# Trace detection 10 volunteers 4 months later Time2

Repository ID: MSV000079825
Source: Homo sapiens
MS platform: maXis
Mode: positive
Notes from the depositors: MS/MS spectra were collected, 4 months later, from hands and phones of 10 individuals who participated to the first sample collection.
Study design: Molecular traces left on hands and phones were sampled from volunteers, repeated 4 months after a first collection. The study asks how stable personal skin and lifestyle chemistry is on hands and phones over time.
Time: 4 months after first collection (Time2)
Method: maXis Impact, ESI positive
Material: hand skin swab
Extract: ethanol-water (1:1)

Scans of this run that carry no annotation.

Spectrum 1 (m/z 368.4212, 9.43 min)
128.977,13% | 147.115,16% | 176.950,20% | 184.879,12% | 253.884,16% | 300.976,18% | 301.167,8% | 301.204,11% | 301.287,7% | 304.668,17% | 324.329,12% | 366.149,14% | 368.422,100%

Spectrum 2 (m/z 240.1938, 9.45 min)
95.083,16% | 97.067,19% | 97.105,18% | 103.966,7% | 125.096,16% | 128.108,17% | 139.114,17% | 159.166,18% | 166.113,12% | 171.968,19% | 181.162,28% | 182.161,28% | 240.195,100%

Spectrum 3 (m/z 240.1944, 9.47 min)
103.948,7% | 125.092,13% | 129.985,11% | 158.961,5% | 174.139,8% | 179.104,7% | 182.158,9% | 201.116,8% | 210.899,2% | 240.194,100%

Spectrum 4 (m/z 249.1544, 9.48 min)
218.243,12% | 249.156,100%

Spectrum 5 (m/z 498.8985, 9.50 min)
90.974,27% | 127.072,14% | 142.989,11% | 158.964,49% | 226.953,100% | 227.189,5% | 227.949,7% | 228.036,3% | 228.956,9% | 229.164,8% | 243.071,13% | 243.938,12% | 279.285,9% | 294.936,15% | 318.859,9% | 320.862,20% | 362.924,14% | 363.932,9% | 375.227,11% | 386.306,13% | 429.340,10% | 430.913,5% | 442.379,9% | 456.304,9% | 457.347,4% | 463.406,8% | 475.371,8% | 479.346,11% | 488.597,11% | 496.521,11% | 496.685,5% | 497.364,6%

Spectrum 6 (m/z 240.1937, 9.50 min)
85.071,11% | 95.090,11% | 97.101,13% | 123.119,13% | 125.097,23% | 126.960,9% | 129.079,9% | 177.115,14% | 181.156,10% | 200.201,10% | 203.024,10% | 240.196,100%

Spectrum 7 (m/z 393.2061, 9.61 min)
90.974,16% | 91.977,17% | 121.098,11% | 149.141,7% | 226.951,19% | 250.166,14% | 265.961,12% | 322.251,14% | 355.095,8% | 356.401,7% | 391.251,9% | 391.389,9% | 393.209,100%

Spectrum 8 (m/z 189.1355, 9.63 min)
80.944,3% | 90.980,11% | 147.933,12% | 148.939,22% | 189.139,100%

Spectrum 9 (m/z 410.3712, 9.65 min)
95.086,20% | 97.101,20% | 107.083,19% | 111.116,16% | 137.138,18% | 145.100,16% | 162.938,12% | 164.143,20% | 173.130,19% | 181.159,16% | 226.949,12% | 238.212,19% | 251.228,14% | 267.255,16% | 286.988,11% | 301.282,11% | 315.304,12% | 333.316,17% | 338.340,23% | 339.331,14% | 349.939,21% | 350.336,28% | 350.374,19% | 352.912,14% | 353.350,14% | 358.317,14% | 367.374,18% | 371.033,14% | 371.167,13% | 375.891,23% | 376.333,30% | 377.309,23% | 378.364,19% | 383.262,11% | 393.339,28% | 410.372,100%

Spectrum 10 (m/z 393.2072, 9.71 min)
90.979,10% | 145.097,10% | 158.968,14% | 191.067,9% | 193.169,10% | 208.101,13% | 216.927,11% | 226.950,9% | 265.966,8% | 309.032,6% | 310.097,5% | 330.189,9% | 362.690,15% | 391.192,10% | 393.205,100%

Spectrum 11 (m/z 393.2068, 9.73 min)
75.015,7% | 197.961,10% | 226.955,13% | 244.260,11% | 265.956,5% | 312.858,5% | 324.335,10% | 350.349,7% | 391.217,8% | 393.206,100%

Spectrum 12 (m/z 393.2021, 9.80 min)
129.987,89% | 158.966,57% | 226.945,53% | 226.975,57% | 308.152,74% | 324.010,89% | 327.224,87% | 337.206,23% | 365.067,89% | 375.152,85% | 378.326,100% | 391.195,91% | 391.277,62%

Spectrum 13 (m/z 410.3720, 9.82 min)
90.978,14% | 95.088,16% | 121.098,14% | 142.116,17% | 145.002,19% | 148.932,17% | 150.125,18% | 153.121,20% | 163.159,20% | 173.127,17% | 175.039,15% | 179.147,18% | 197.182,14% | 216.922,20% | 216.941,18% | 227.951,18% | 240.231,16% | 274.206,19% | 278.255,16% | 280.230,15% | 315.321,17% | 335.317,14% | 338.342,25% | 339.342,15% | 347.303,14% | 348.326,17% | 348.364,16% | 350.352,16% | 351.335,17% | 362.339,14% | 367.363,27% | 371.174,14% | 376.318,42% | 377.322,29% | 393.357,14% | 410.374,100%

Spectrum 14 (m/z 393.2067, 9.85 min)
129.985,23% | 131.889,11% | 133.841,10% | 158.961,14% | 265.948,11% | 327.221,5% | 391.250,20% | 393.211,100%

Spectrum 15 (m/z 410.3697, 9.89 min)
97.101,6% | 107.088,6% | 121.096,7% | 156.133,14% | 158.149,6% | 161.134,6% | 180.139,6% | 184.882,6% | 189.163,8% | 205.198,6% | 213.195,5% | 216.919,10% | 236.191,6% | 237.199,6% | 249.225,6% | 253.272,7% | 264.227,7% | 278.241,6% | 288.178,5% | 303.307,10% | 320.861,6% | 333.307,6% | 338.346,18% | 339.342,8% | 348.319,11% | 350.337,13% | 358.307,6% | 367.370,10% | 368.379,6% | 376.321,13% | 377.321,12% | 378.319,6% | 393.331,9% | 394.355,7% | 408.344,6% | 410.372,100%

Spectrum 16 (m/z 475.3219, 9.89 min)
90.976,8% | 200.953,7% | 226.948,7% | 230.923,3% | 235.100,3% | 242.931,6% | 249.155,7% | 250.162,7% | 271.159,6% | 336.938,8% | 338.187,5% | 360.326,5% | 365.223,6% | 381.120,7% | 389.240,7% | 402.266,7% | 406.321,5% | 408.332,5% | 415.343,4% | 455.385,5% | 457.303,5% | 469.017,3% | 472.311,5% | 472.895,5% | 473.203,7% | 473.255,8% | 473.318,7% | 473.355,3% | 473.364,8% | 473.467,3% | 475.323,100%

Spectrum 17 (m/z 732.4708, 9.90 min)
90.976,10% | 108.988,9% | 158.965,28% | 200.950,8% | 216.919,18% | 226.952,31% | 232.921,9% | 242.941,8% | 283.960,9% | 288.205,10% | 352.899,9% | 362.921,9% | 389.240,14% | 414.849,8% | 430.914,14% | 456.966,9% | 498.904,10% | 566.885,11% | 566.945,8% | 661.550,9% | 662.969,8% | 672.116,8% | 681.961,10% | 698.415,13% | 698.478,100% | 698.987,73% | 699.486,39% | 699.580,9% | 699.992,13% | 701.953,9% | 712.433,9% | 713.992,14% | 714.240,10% | 729.546,8% | 730.574,11% | 732.463,13%

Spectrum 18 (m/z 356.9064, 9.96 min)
90.977,21% | 139.878,8% | 157.137,13% | 165.944,11% | 180.955,4% | 220.937,59% | 221.943,8% | 228.974,11% | 230.069,8% | 231.890,11% | 238.948,16% | 239.949,10% | 250.903,9% | 272.910,9% | 273.930,10% | 275.896,8% | 287.210,11% | 288.923,100% | 289.363,7% | 289.915,5% | 291.935,8% | 291.989,7% | 296.718,10% | 310.881,10% | 313.159,2% | 313.871,9% | 321.251,5% | 327.214,8% | 329.107,7% | 333.963,9% | 338.342,6% | 354.337,7% | 355.233,9% | 355.287,22%

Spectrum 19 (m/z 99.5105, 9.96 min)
79.000,47% | 79.020,39% | 80.938,34% | 88.002,36% | 88.021,60% | 89.005,53% | 90.944,10% | 91.063,5% | 97.008,100% | 97.028,42% | 97.072,15%

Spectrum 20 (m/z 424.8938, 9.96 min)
80.946,15% | 90.977,25% | 158.962,17% | 170.932,14% | 203.901,10% | 214.921,33% | 220.933,98% | 224.918,12% | 232.947,16% | 244.887,12% | 250.947,13% | 262.906,14% | 263.881,13% | 268.880,10% | 281.091,17% | 288.740,9% | 288.923,100% | 289.922,8% | 290.922,9% | 295.191,12% | 296.876,9% | 297.741,8% | 298.022,12% | 301.116,16% | 311.242,8% | 331.270,20% | 353.184,13% | 359.213,14% | 362.898,13% | 367.365,17% | 378.867,11% | 380.900,31% | 394.347,15% | 398.897,8% | 422.372,14% | 423.310,12%

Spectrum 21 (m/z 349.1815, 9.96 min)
90.976,17% | 109.096,14% | 152.954,16% | 189.163,14% | 194.037,12% | 196.038,8% | 203.094,19% | 214.916,9% | 220.927,14% | 223.949,7% | 224.900,7% | 232.933,11% | 250.953,12% | 270.947,14% | 272.903,11% | 273.956,8% | 281.896,14% | 282.896,18% | 285.896,15% | 292.874,18% | 295.920,13% | 300.918,18% | 301.140,14% | 302.225,20% | 303.184,11% | 304.899,14% | 305.267,13% | 306.186,12% | 307.256,15% | 309.258,16% | 314.954,19% | 325.984,12% | 326.887,19% | 328.068,13% | 347.166,15% | 349.183,100%

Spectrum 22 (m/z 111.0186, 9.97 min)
75.010,34% | 79.996,28% | 86.942,14% | 87.003,29% | 88.003,28% | 88.025,100% | 89.001,32% | 91.008,67% | 97.008,76% | 97.030,71% | 97.952,29% | 98.995,14% | 100.012,87% | 101.008,62% | 101.943,23% | 102.032,37% | 103.110,18% | 107.013,32% | 109.018,62% | 109.038,27% | 111.020,77%

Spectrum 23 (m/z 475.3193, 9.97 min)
90.978,6% | 123.940,8% | 158.961,13% | 220.939,11% | 226.916,12% | 226.948,11% | 232.928,9% | 251.944,9% | 257.922,7% | 278.900,7% | 282.899,9% | 288.921,8% | 288.943,12% | 290.932,12% | 300.912,8% | 303.008,4% | 319.854,4% | 324.882,3% | 326.876,5% | 331.839,8% | 350.895,8% | 380.896,10% | 394.861,5% | 401.270,9% | 409.880,12% | 410.858,2% | 411.892,4% | 418.879,8% | 426.878,6% | 435.349,7% | 436.841,8% | 454.851,6% | 473.329,6% | 475.326,100%

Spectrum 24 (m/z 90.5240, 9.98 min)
79.016,59% | 79.092,3% | 82.025,5% | 88.005,16% | 88.023,100% | 88.123,2% | 89.000,12%

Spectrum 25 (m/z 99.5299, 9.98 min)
74.936,20% | 78.999,39% | 79.017,97% | 79.030,38% | 79.994,29% | 82.015,19% | 83.998,32% | 84.940,23% | 88.002,67% | 88.022,100% | 88.997,52% | 90.944,31% | 97.008,97% | 97.024,38% | 98.003,33%

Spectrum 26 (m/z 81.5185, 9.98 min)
78.938,9% | 79.016,100% | 79.516,10%

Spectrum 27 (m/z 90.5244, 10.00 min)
77.100,8% | 77.995,4% | 78.994,14% | 79.017,85% | 87.003,33% | 88.022,100% | 88.997,8%

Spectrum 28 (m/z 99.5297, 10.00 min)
77.993,36% | 78.997,31% | 79.015,74% | 82.933,24% | 87.006,82% | 88.004,61% | 88.021,100% | 89.000,72% | 90.001,30% | 90.982,25% | 96.007,39% | 96.023,30% | 97.009,69% | 97.027,90% | 98.003,23% | 98.025,30%

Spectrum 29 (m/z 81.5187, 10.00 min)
78.366,3% | 78.832,7% | 79.017,100% | 79.477,6% | 79.836,4%

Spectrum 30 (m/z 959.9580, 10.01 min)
174.944,21% | 181.086,23% | 226.942,32% | 242.847,20% | 309.040,18% | 350.880,25% | 418.876,21% | 422.758,15% | 448.868,21% | 451.829,25% | 476.855,28% | 533.706,13% | 542.830,21% | 550.798,26% | 639.747,20% | 644.502,20% | 713.682,15% | 736.727,21% | 737.419,18% | 756.762,16% | 761.489,16% | 822.768,26% | 826.254,23% | 826.529,17% | 826.638,15% | 841.443,15% | 842.598,17% | 850.520,15% | 880.603,25% | 881.117,17% | 909.294,30% | 918.952,14% | 924.789,15% | 945.849,15% | 950.009,11% | 959.958,100%

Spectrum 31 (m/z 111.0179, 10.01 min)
77.997,18% | 79.022,12% | 79.996,9% | 82.938,10% | 82.994,10% | 84.944,12% | 87.002,63% | 88.006,9% | 88.023,12% | 89.003,9% | 90.008,34% | 91.026,18% | 96.008,45% | 97.005,8% | 97.026,28% | 98.963,11% | 99.013,100% | 99.102,10% | 100.010,32% | 100.033,10% | 108.018,21% | 109.019,10% | 109.039,10%
